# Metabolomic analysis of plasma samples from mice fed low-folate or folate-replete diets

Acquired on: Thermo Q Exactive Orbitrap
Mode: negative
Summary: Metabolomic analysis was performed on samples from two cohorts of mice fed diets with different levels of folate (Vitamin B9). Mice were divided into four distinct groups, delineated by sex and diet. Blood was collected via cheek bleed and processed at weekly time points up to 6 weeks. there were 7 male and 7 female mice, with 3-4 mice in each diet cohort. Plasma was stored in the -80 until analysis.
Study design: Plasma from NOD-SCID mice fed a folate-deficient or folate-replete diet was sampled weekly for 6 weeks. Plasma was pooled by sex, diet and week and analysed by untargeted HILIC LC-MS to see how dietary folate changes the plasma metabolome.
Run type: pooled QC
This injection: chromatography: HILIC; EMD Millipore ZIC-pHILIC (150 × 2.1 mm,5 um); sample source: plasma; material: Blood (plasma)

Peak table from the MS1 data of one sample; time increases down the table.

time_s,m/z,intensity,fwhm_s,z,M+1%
536,331.114,6.8e4,13,-,-
536,195.041,5.8e4,8,-,-
536,420.177,5.6e4,10,-,-
536,316.126,5.1e4,12,-,-
536,134.048,4.7e4,43,-,-
536,371.067,4.6e4,17,-,-
536,365.073,4.5e4,10,-,-
538,188.021,3.2e5,13,-,-
538,328.117,3.1e5,13,-,-
538,334.127,2.6e5,19,1,23
538,316.117,1.9e5,13,-,-
538,152.996,1.4e5,9,-,-
538,343.138,1.2e5,15,-,-
538,367.069,7.1e4,13,-,-
538,205.036,6.8e4,9,-,-
538,367.075,6.7e4,17,-,-
538,680.249,5.8e4,6,-,-
538,196.073,5.7e4,9,-,-
538,192.989,5.6e4,13,-,-
538,146.025,5.2e4,90,-,-
538,211.098,4.4e4,9,-,-
538,165.078,3.7e4,10,-,-
539,341.151,1.4e5,13,-,-
539,112.052,1.2e5,14,-,-
539,131.066,8.4e4,10,-,-
539,152.044,7.6e4,12,-,-
539,78.959,7.1e4,10,-,-
539,887.565,4.9e4,13,-,-
539,261.150,4.1e4,8,-,-
539,417.071,4.0e4,6,-,-
539,154.113,3.9e4,7,-,-
539,85.009,3.8e4,25,-,-
540,439.149,3.3e5,13,1,19
540,177.041,2.1e5,14,-,-
540,367.131,2.0e5,31,-,-
540,226.049,1.7e5,12,-,-
540,212.066,1.5e5,13,-,-
540,299.026,9.3e4,12,-,-
540,399.096,8.4e4,5,-,-
540,154.069,8.3e4,9,-,-
540,161.010,6.9e4,44,-,-
540,189.089,6.8e4,12,-,-
540,169.087,5.6e4,21,-,-
540,144.046,4.6e4,6,-,-
540,365.152,4.4e4,10,-,-
540,95.025,4.0e4,17,-,-
540,384.120,3.7e4,14,-,-
541,283.114,4.1e5,9,-,-
541,352.094,3.6e5,9,-,-
541,385.117,1.7e5,29,-,-
541,224.066,1.3e5,13,-,-
541,807.019,7.3e4,7,-,-
541,571.152,7.0e4,10,-,-
541,366.922,5.4e4,15,-,-
541,341.073,5.2e4,9,-,-
541,120.997,3.9e4,20,-,-
542,310.115,2.8e5,10,-,-
542,190.018,1.0e5,14,-,-
542,185.056,8.1e4,20,-,-
542,248.974,7.5e4,40,-,-
542,393.103,6.4e4,24,-,-
542,520.157,6.2e4,15,-,-
542,986.579,6.0e4,9,-,-
542,205.160,5.7e4,10,-,-
543,92.048,3.1e5,12,-,-
543,367.126,1.2e5,25,-,-
543,125.018,1.0e5,12,-,-
543,264.161,9.9e4,27,-,-
543,185.082,6.4e4,72,-,-
543,215.812,6.1e4,16,-,-
543,191.068,5.7e4,9,-,-
544,176.045,2.4e5,20,-,-
544,275.000,1.8e5,17,-,-
544,227.116,1.7e5,13,-,-
544,83.014,1.2e5,14,-,-
544,168.051,8.5e4,15,-,-
544,152.036,6.6e4,42,-,-
544,381.102,5.2e4,8,-,-
544,209.935,3.9e4,10,-,-
546,73.030,1.9e5,31,-,-
546,218.811,1.2e5,12,-,-
546,294.014,8.5e4,12,-,-
546,462.098,5.8e4,22,-,-
546,132.039,4.6e4,10,-,-
546,533.153,3.9e4,10,-,-
547,176.826,1.4e5,9,-,-
547,807.200,8.1e4,9,-,-
547,214.811,5.9e4,13,-,-
547,794.230,5.0e4,14,-,-
548,149.046,1.9e5,21,-,-
548,257.820,1.6e5,8,-,-
548,303.922,6.8e4,10,-,-
548,219.809,6.6e4,10,-,-
548,214.073,6.5e4,10,-,-
548,169.834,6.2e4,5,-,-
548,120.070,5.4e4,28,-,-
548,224.013,4.4e4,8,-,-
548,544.158,3.9e4,10,-,-
549,83.014,2.3e5,5,-,-
549,75.009,1.9e5,41,-,-
